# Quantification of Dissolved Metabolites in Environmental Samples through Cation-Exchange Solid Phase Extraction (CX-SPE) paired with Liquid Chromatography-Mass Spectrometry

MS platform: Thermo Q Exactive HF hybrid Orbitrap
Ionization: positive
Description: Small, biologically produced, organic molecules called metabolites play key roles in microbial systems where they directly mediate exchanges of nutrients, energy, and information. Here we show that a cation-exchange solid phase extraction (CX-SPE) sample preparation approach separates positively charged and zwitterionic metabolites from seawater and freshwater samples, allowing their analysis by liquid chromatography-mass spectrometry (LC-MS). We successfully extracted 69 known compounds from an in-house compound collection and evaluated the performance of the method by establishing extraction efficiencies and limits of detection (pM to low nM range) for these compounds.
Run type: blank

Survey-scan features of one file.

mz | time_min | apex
62.061 | 2.43 | 1.3e5
125.082 | 2.46 | 2.9e5
72.081 | 2.47 | 4.6e5
213.094 | 2.47 | 1.2e5
209.102 | 2.52 | 1.9e5
254.160 | 2.52 | 1.3e5
96.045 | 2.60 | 1.5e5
87.056 | 2.68 | 3.2e5
105.045 | 2.68 | 1.4e5
125.082 | 2.69 | 2.7e5
678.997 | 2.77 | 2.0e5
432.803 | 2.83 | 1.5e5
192.888 | 2.83 | 1.4e5
357.967 | 2.83 | 1.3e5
384.978 | 2.83 | 1.3e5
504.919 | 2.83 | 1.3e5
194.886 | 2.83 | 1.2e5
219.899 | 2.83 | 1.2e5
144.982 | 2.85 | 8.4e6
233.915 | 2.85 | 3.9e6
250.941 | 2.85 | 3.1e6
411.989 | 2.85 | 2.0e6
162.009 | 2.85 | 1.9e6
429.016 | 2.85 | 1.7e6
324.846 | 2.85 | 1.7e6
341.872 | 2.85 | 1.2e6
322.848 | 2.85 | 1.2e6
353.936 | 2.85 | 9.9e5
339.874 | 2.85 | 9.7e5
237.911 | 2.85 | 7.9e5
500.922 | 2.85 | 6.8e5
456.027 | 2.85 | 6.7e5
254.938 | 2.85 | 6.0e5
267.968 | 2.85 | 5.9e5
370.963 | 2.85 | 5.4e5
397.974 | 2.85 | 4.7e5
355.934 | 2.85 | 4.6e5
179.035 | 2.85 | 4.2e5
413.779 | 2.85 | 3.2e5
442.869 | 2.85 | 2.9e5
383.218 | 2.85 | 2.7e5
517.949 | 2.85 | 2.5e5
444.867 | 2.85 | 2.5e5
372.961 | 2.85 | 2.5e5
519.947 | 2.85 | 2.4e5
181.033 | 2.85 | 2.2e5
430.805 | 2.85 | 2.0e5
358.899 | 2.85 | 2.0e5
189.020 | 2.85 | 2.0e5
277.952 | 2.85 | 1.9e5
279.951 | 2.85 | 1.8e5
415.777 | 2.85 | 1.7e5
239.944 | 2.85 | 1.7e5
237.946 | 2.85 | 1.7e5
398.994 | 2.85 | 1.6e5
444.380 | 2.85 | 1.6e5
411.781 | 2.85 | 1.5e5
416.020 | 2.85 | 1.4e5
464.993 | 2.85 | 1.4e5
356.900 | 2.85 | 1.4e5
152.949 | 2.85 | 1.3e5
315.043 | 2.85 | 1.3e5
591.853 | 2.85 | 1.2e5
544.960 | 2.85 | 1.2e5
368.883 | 2.85 | 1.2e5
366.885 | 2.85 | 1.2e5
221.897 | 2.85 | 1.2e5
428.807 | 2.85 | 1.2e5
271.964 | 2.85 | 1.1e5
149.014 | 2.86 | 2.7e5
103.956 | 2.86 | 2.1e5
151.012 | 2.86 | 1.2e5
69.045 | 3.07 | 1.8e5
91.030 | 3.08 | 3.2e5
253.128 | 3.10 | 1.4e5
213.094 | 3.15 | 1.1e5
276.196 | 3.33 | 2.0e5
274.274 | 3.33 | 1.9e5
138.128 | 3.35 | 2.1e5
87.056 | 3.38 | 2.5e5
239.176 | 3.46 | 1.9e5
268.014 | 3.48 | 1.4e5
213.094 | 3.51 | 1.1e5
171.084 | 3.52 | 2.3e6
153.074 | 3.52 | 1.4e6
93.041 | 3.55 | 1.6e5
110.072 | 3.65 | 1.9e5
172.091 | 3.65 | 1.3e5
229.097 | 3.68 | 1.6e5
209.102 | 3.69 | 2.5e5
254.160 | 3.69 | 1.6e5
105.045 | 3.76 | 1.3e5
150.113 | 3.93 | 7.0e5
111.092 | 3.93 | 3.8e5
230.248 | 3.96 | 1.1e5
105.045 | 4.18 | 1.3e5
105.045 | 4.26 | 1.2e5
88.076 | 4.28 | 6.8e5
117.103 | 4.29 | 1.2e5
72.081 | 4.53 | 2.9e5
383.153 | 4.62 | 2.8e5
73.077 | 4.64 | 1.9e5
105.045 | 4.67 | 1.4e5
319.055 | 4.69 | 1.1e5
130.159 | 4.75 | 1.7e6
105.045 | 4.80 | 1.4e5
250.988 | 4.91 | 2.5e6
128.131 | 4.97 | 1.4e5
174.137 | 5.06 | 2.1e5
96.045 | 5.11 | 1.4e5
98.072 | 5.13 | 1.8e5
95.025 | 5.14 | 1.2e5
105.045 | 5.25 | 1.3e5
93.041 | 5.27 | 1.6e5
116.107 | 5.52 | 2.4e5
105.045 | 5.69 | 1.2e5
87.056 | 5.80 | 2.2e5
105.045 | 5.87 | 1.3e5
141.074 | 6.04 | 4.5e6
199.127 | 6.04 | 3.6e5
142.080 | 6.05 | 1.4e6
125.082 | 6.29 | 4.1e5
400.244 | 6.38 | 1.7e5
72.081 | 6.53 | 2.9e5
98.072 | 6.53 | 1.8e5
105.045 | 6.54 | 1.3e5
105.045 | 6.79 | 1.2e5
225.207 | 6.81 | 1.7e5
87.056 | 6.82 | 2.3e5
60.045 | 6.90 | 2.5e5
118.087 | 6.93 | 2.2e5
105.045 | 6.93 | 1.2e5
213.094 | 7.01 | 1.3e5
60.045 | 7.09 | 3.3e5
118.087 | 7.12 | 2.6e5
118.123 | 7.17 | 1.0e6
133.099 | 7.20 | 3.2e5
87.056 | 7.20 | 2.2e5
127.073 | 7.23 | 2.4e5
87.094 | 7.23 | 1.4e5
125.082 | 7.33 | 3.1e5
105.045 | 7.33 | 1.1e5
112.087 | 7.36 | 1.5e6
87.092 | 7.36 | 8.1e5
101.071 | 7.36 | 7.2e5
98.072 | 7.36 | 6.9e5
73.077 | 7.36 | 5.9e5
111.092 | 7.36 | 4.7e5
85.077 | 7.36 | 2.0e5
122.072 | 7.36 | 2.0e5
140.082 | 7.36 | 2.0e5
126.103 | 7.36 | 1.8e5
137.082 | 7.36 | 1.7e5
136.087 | 7.36 | 1.5e5
154.098 | 7.36 | 1.4e5
115.087 | 7.36 | 1.3e5
151.098 | 7.36 | 1.3e5
102.067 | 7.36 | 1.2e5
123.067 | 7.36 | 1.2e5
163.098 | 7.36 | 1.1e5
129.102 | 7.36 | 1.1e5
113.108 | 7.36 | 1.1e5
103.087 | 7.36 | 1.1e5
60.045 | 7.39 | 4.2e5
87.056 | 7.41 | 2.8e5
423.183 | 7.46 | 4.7e5
213.094 | 7.46 | 1.4e5
213.123 | 7.47 | 3.2e5
159.077 | 7.47 | 1.5e5
503.124 | 7.49 | 1.1e5
81.045 | 7.52 | 2.0e5
86.061 | 7.52 | 1.7e5
105.045 | 7.52 | 1.2e5
212.033 | 7.53 | 1.1e5
118.087 | 7.55 | 3.9e5
93.022 | 7.55 | 2.2e5
446.168 | 7.55 | 1.9e5
405.200 | 7.57 | 1.4e5
292.036 | 7.57 | 1.2e5
239.065 | 7.58 | 9.7e5
181.011 | 7.60 | 7.8e7
119.992 | 7.60 | 1.5e5
180.008 | 7.61 | 1.4e6
115.948 | 7.61 | 1.1e5
60.058 | 7.63 | 3.2e5
62.061 | 7.63 | 2.5e5
165.988 | 7.63 | 1.1e5
213.094 | 7.64 | 1.7e5
187.127 | 7.64 | 1.2e5
445.165 | 7.66 | 1.1e6
368.099 | 7.66 | 6.9e5
339.621 | 7.66 | 1.3e5
340.083 | 7.67 | 2.7e5
222.113 | 7.67 | 2.0e5
250.051 | 7.69 | 4.9e5
91.030 | 7.69 | 2.7e5
105.045 | 7.72 | 1.2e5
124.100 | 7.75 | 1.5e5
118.087 | 7.79 | 5.3e5
213.094 | 7.83 | 1.4e5
